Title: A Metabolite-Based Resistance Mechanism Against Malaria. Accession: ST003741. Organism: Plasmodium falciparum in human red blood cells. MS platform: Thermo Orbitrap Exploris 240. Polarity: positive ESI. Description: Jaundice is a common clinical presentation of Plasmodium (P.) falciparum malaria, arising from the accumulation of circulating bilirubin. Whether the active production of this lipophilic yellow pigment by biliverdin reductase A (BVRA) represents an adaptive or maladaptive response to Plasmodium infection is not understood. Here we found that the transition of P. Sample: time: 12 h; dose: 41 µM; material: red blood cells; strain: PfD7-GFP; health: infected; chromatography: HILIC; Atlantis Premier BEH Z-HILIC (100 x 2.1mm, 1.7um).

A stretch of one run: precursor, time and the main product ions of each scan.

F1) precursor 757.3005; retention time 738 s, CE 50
110.0712 100
84.0807 61
86.0964 48
129.1023 41
215.0032 33
440.1557 31

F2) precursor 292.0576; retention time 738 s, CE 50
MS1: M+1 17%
80.0494 100
97.0285 46
90.4895 12
51.2385 12
94.3928 11

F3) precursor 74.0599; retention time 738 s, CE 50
46.0651 100
74.0600 6

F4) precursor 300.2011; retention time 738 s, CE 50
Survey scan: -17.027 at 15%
55.7584 100
95.1708 96
89.0600 95
241.2465 91
210.7801 84
161.2216 77

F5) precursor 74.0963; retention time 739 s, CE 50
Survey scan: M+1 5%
74.0964 100
46.0651 11

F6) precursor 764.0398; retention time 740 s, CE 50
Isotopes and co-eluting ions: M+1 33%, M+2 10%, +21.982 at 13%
136.0615 100
283.9627 33
290.1678 10
688.4422 10
265.9514 10

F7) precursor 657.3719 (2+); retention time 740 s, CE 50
185.1662 100
901.2087 96
162.6441 88
472.3450 82

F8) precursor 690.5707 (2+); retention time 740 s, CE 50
228.4314 100
427.1176 92
380.1339 82
308.7842 80
474.3210 79
369.1594 78
307.7460 72

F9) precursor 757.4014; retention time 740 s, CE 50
110.0717 100
84.0809 80
86.0964 36
215.8073 29
129.1030 28
529.3972 26

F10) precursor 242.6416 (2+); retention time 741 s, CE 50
84.0807 100
88.0392 68
58.0651 62
240.1706 52
242.6421 39
306.2179 34
153.6121 29
134.0446 27
185.1283 25
67.0542 20
351.2370 18
74.0237 17
369.2499 15
195.1492 14
128.1073 13
334.2134 13
98.0783 13
197.6444 12
116.0341 10
126.0917 8
233.6368 6
134.0333 5
85.0648 5
234.1291 5
176.1232 5
70.0652 5
370.2505 5
56.0495 5

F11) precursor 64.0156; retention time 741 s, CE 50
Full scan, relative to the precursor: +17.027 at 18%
57.8318 100
50.1708 81

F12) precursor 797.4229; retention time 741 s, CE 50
841.9781 100
1827.7026 100
848.5551 98
1772.7966 94
1279.2758 92

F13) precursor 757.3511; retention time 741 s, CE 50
110.0717 100
84.0806 70
120.0810 32
390.6891 27

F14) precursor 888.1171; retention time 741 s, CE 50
460.4172 100
115.1133 100
866.9621 96
231.0451 89
688.5378 88

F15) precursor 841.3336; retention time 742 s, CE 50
838.2230 100

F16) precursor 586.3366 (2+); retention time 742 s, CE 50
185.1658 100
633.0758 73
146.1272 68
353.9093 67

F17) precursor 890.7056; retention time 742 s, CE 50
767.4479 100

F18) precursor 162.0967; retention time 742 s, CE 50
115.0880 100
162.0968 15
87.0737 13
100.0772 7
98.0616 6
86.0658 2
68.0596 2
87.0320 2

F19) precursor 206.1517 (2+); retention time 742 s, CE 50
206.1516 100
84.0809 31
58.0653 26
70.0651 18
310.6606 9
386.5210 8
54.2101 8
213.2162 8
200.2755 8
60.0810 8
264.1500 8
60.8740 8

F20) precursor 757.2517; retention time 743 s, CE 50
110.0713 100
84.0804 53
86.0967 48
197.0907 38
154.9121 35
318.1924 33
129.1017 32

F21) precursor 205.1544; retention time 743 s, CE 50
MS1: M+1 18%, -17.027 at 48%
130.1232 100
128.0708 87
100.0759 83
205.1529 80
146.0806 64
61.0402 63
162.8026 57
82.0647 56

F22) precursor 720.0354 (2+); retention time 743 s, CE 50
403.9915 100
483.9545 92
234.9666 49
289.9571 45
847.6578 41
453.1260 40
182.7420 39
1042.9868 39
337.2049 38

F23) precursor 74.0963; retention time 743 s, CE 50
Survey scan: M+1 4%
74.0964 100
46.0651 11

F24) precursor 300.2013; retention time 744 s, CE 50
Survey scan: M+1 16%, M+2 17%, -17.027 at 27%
75.1180 100
279.4681 94
181.3513 89
112.4207 82
67.0315 78

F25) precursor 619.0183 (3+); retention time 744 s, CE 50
1196.1310 100
218.0303 94
353.2232 90
169.7550 88
560.0074 86

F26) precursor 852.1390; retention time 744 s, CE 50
110.0711 100
129.1020 48
120.0810 43
823.0693 37
549.4848 35
540.2339 35

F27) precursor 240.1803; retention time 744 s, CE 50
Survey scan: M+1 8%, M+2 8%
94.2303 100
51.1584 87
87.9943 85
186.8645 80

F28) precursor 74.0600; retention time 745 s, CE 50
46.0651 100
74.0602 5

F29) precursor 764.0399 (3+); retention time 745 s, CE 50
283.9662 100
1544.1293 71
284.3633 58

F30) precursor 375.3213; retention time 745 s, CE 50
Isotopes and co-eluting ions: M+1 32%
368.2803 100
104.2191 99
364.7094 99
261.4852 97
53.8289 85
205.6756 81

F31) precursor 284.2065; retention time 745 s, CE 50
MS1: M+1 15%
253.5002 100
70.2918 99
96.3578 83
151.7890 83

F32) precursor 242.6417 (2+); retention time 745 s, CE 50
84.0807 100
58.0651 65
88.0392 62
240.1706 56
306.2177 37
242.6418 36
153.6125 29
185.1286 27
67.0542 24
134.0447 22
369.2502 19
351.2393 18
74.0235 16
195.1492 16
197.6444 16
128.1069 12
98.0782 10
334.2143 10
234.1303 8
176.1230 7
70.0652 6
85.0649 6
126.0920 5
116.0343 5
185.6299 5
70.0289 5
222.1599 4
352.2339 4

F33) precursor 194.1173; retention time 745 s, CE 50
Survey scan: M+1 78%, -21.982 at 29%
135.0442 100
194.1173 66
58.0652 28
107.0494 20

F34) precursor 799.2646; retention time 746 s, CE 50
110.0717 100
84.0806 78
86.0963 54
368.8438 38
129.1024 32
483.0205 32
251.0956 29

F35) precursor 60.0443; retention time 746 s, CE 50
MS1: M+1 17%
60.0443 100
43.0178 34
42.0338 3

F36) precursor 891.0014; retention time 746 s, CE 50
582.7058 100
434.6980 99

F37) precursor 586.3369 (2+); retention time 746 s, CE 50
185.1645 100
129.1022 83
228.4270 60
202.6085 43
213.1605 42
380.4471 41
185.7890 40
185.7668 38

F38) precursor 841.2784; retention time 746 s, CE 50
735.2405 100
469.2895 96

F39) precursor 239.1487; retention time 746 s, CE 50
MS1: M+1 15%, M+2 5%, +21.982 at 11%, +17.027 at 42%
89.0600 100
88.0762 34
70.0656 32
89.0537 28

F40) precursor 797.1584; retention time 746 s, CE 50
755.7438 100
439.1300 99
781.8890 98

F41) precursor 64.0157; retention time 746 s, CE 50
44.6900 100
58.8540 88
47.1279 86
48.0961 80

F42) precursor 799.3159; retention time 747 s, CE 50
110.0714 100
84.0807 51
86.0962 45
129.1030 40
314.6750 38
126.9376 37
98.8780 28
704.4202 27

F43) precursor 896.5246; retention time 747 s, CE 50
110.0712 100
129.1016 34
716.1723 33
572.8526 32
145.1652 29

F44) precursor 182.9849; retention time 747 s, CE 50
98.9842 100
113.9643 91
150.5765 82
71.4942 72
99.7199 63

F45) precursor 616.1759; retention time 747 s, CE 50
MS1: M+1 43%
616.1780 100
498.1508 72
557.1630 70
497.1435 30
142.0754 26
304.2433 23

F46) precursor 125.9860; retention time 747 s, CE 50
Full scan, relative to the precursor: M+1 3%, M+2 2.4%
108.0444 100
84.9600 71
45.0244 45
108.0080 44
121.8524 44
96.0985 41

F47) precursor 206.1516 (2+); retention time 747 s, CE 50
206.1525 100
58.0651 55
84.0808 32
70.0653 25
86.4621 21
235.0662 19
347.9026 17

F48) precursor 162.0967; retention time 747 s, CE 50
115.0879 100
107.7508 19

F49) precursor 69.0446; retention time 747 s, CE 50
69.0448 100
40.1795 11

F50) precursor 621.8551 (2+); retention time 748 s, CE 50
581.9966 100
919.6794 92

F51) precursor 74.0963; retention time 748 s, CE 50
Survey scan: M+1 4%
74.0964 100
46.0651 11
